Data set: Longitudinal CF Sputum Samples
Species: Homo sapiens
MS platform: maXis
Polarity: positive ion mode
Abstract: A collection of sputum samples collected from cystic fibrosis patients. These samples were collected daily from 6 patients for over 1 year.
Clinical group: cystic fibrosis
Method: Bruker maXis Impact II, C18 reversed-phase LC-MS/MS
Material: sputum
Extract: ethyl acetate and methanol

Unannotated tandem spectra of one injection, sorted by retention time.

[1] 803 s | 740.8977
136.075,10 138.055,13 159.092,15 184.072,100 215.090,11
339.295,11 361.282,20 362.277,11 366.135,17 402.694,13
421.693,11 492.028,10 544.324,12 583.691,10 599.535,18
600.537,17 601.511,15 603.534,89 604.537,23 606.583,12
610.346,10 627.539,10 629.868,10 632.846,13 640.573,10
654.713,13 666.663,10 677.112,11 680.293,10 687.468,11
722.537,10 726.889,11 737.407,11 740.892,68

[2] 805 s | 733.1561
86.096,8 120.079,4 129.103,4 135.115,7 184.073,75
228.173,4 229.120,4 244.111,4 265.258,6 307.304,6
308.301,9 339.289,100 340.291,32 364.264,4 392.290,20
393.293,7 462.298,5 530.247,3 588.532,4 589.552,27
590.555,12 591.568,32 592.571,13 605.539,4 629.095,4
693.565,5 694.566,4 694.631,6 718.153,5 718.741,4
724.775,5 730.568,7 731.382,5 731.559,4 731.598,3
733.155,43

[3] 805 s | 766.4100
86.096,11 120.081,8 129.101,6 157.059,6 166.089,7
173.130,7 184.074,100 187.142,7 204.082,7 211.139,6
297.133,5 387.287,5 389.297,8 413.698,5 428.222,6
520.513,6 577.518,8 579.535,11 580.533,8 610.917,5
619.340,6 625.523,6 627.534,30 628.541,11 629.549,9
649.835,6 666.362,5 695.019,6 732.072,7 732.717,6
733.340,6 733.673,6 762.593,11 762.911,5 763.914,7
766.411,15

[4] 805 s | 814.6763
184.073,100 185.074,6 274.088,4 366.135,6 605.550,4
629.545,6 631.560,4 811.664,4 812.670,11 814.683,13

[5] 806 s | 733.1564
120.081,7 136.070,6 173.127,7 184.072,67 185.163,5
226.198,5 229.158,4 322.659,5 339.288,100 340.292,20
341.291,4 392.295,24 393.291,9 439.232,4 462.243,4
462.297,6 530.772,4 544.818,6 589.553,21 590.559,17
591.569,26 592.572,16 643.318,4 646.206,4 670.357,4
686.286,4 709.374,6 722.391,6 728.645,5 728.894,4
729.416,7 730.077,4 730.175,8 730.243,5 730.563,9
733.155,44

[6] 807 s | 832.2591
86.100,5 184.074,100 185.077,11 203.102,15 331.198,5
361.274,26 389.304,7 400.235,5 446.337,6 456.271,5
472.354,7 474.371,7 546.253,6 577.512,5 603.531,6
605.546,18 651.527,7 688.414,9 691.607,6 693.616,10
741.461,10 742.477,10 743.493,6 784.506,8 785.501,5
799.466,8 828.499,6 828.680,46 829.414,5 829.508,7
829.686,53 829.827,7 830.236,5 830.566,18 830.698,80
832.251,23

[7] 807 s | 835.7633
184.073,36 187.110,10 202.078,15 203.102,100 211.148,11
213.164,13 215.139,17 274.090,20 331.198,13 332.201,12
361.275,21 372.195,10 400.238,13 430.264,12 521.505,12
577.507,20 605.541,20 672.399,20 687.404,16 688.415,30
704.950,12 769.035,10 771.919,16 788.099,12 795.869,10
799.462,18 810.454,15 813.946,13 831.532,17 832.004,28
832.054,13 832.272,25 832.505,50 833.855,16 833.956,18
835.754,41

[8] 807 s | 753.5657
104.054,4 109.099,5 120.080,7 129.101,5 175.148,5
184.076,10 201.168,6 274.102,7 307.300,10 333.308,7
337.272,8 339.289,4 361.272,100 362.276,12 363.287,27
364.261,15 366.139,12 387.294,7 389.307,32 390.275,12
390.309,8 392.293,31 393.295,14 485.288,5 605.548,6
608.572,5 609.534,5 611.540,39 612.541,11 613.556,23
615.570,6 726.212,4 750.546,8 751.362,5 751.630,5
753.567,10

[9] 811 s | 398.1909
84.046,14 93.072,12 95.084,12 103.057,17 110.070,91
111.073,23 120.081,100 155.087,14 173.137,12 197.098,18
212.965,13 213.959,14 225.103,20 226.941,13 231.128,13
234.098,12 239.112,20 245.138,19 255.999,19 263.134,13
269.131,11 274.011,24 274.142,13 284.143,12 289.144,34
289.811,15 314.128,12 343.190,12 344.189,11 346.208,13
357.229,20 361.168,22 367.689,16 371.767,13 390.881,15
398.189,13

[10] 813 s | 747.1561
111.074,8 131.081,10 136.075,19 183.114,8 184.072,38
185.079,15 232.130,11 246.143,8 308.285,9 361.281,10
498.959,13 557.481,9 581.744,11 597.814,9 603.532,14
605.546,100 606.552,39 608.555,10 609.460,8 683.618,10
690.315,8 701.406,11 712.530,10 717.038,9 719.549,26
719.719,11 719.889,11 720.219,10 725.748,11 733.759,9
744.019,9 744.595,14 745.449,16

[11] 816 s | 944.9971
106.050,20 159.087,16 209.136,23 210.979,20 226.119,24
242.132,20 275.096,16 275.128,18 277.146,16 280.990,16
379.275,17 406.080,18 426.741,34 471.271,19 520.514,18
577.249,18 593.660,21 656.350,23 659.460,16 682.623,19
685.099,24 709.039,24 724.019,34 751.712,16 759.194,26
798.195,22 801.941,25 802.971,16 806.335,29 820.053,18
843.034,21 843.089,28 869.164,17 872.036,24 936.143,23
944.992,100

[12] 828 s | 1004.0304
210.090,6 254.174,6 281.086,6 370.169,5 517.820,5
562.774,6 603.765,5 614.872,6 720.754,4 723.703,6
730.690,5 742.263,7 755.297,5 762.059,6 776.782,6
787.411,8 810.960,4 827.983,6 855.570,5 878.275,7
913.945,6 922.784,5 943.993,100 944.994,11 965.971,11
983.824,6
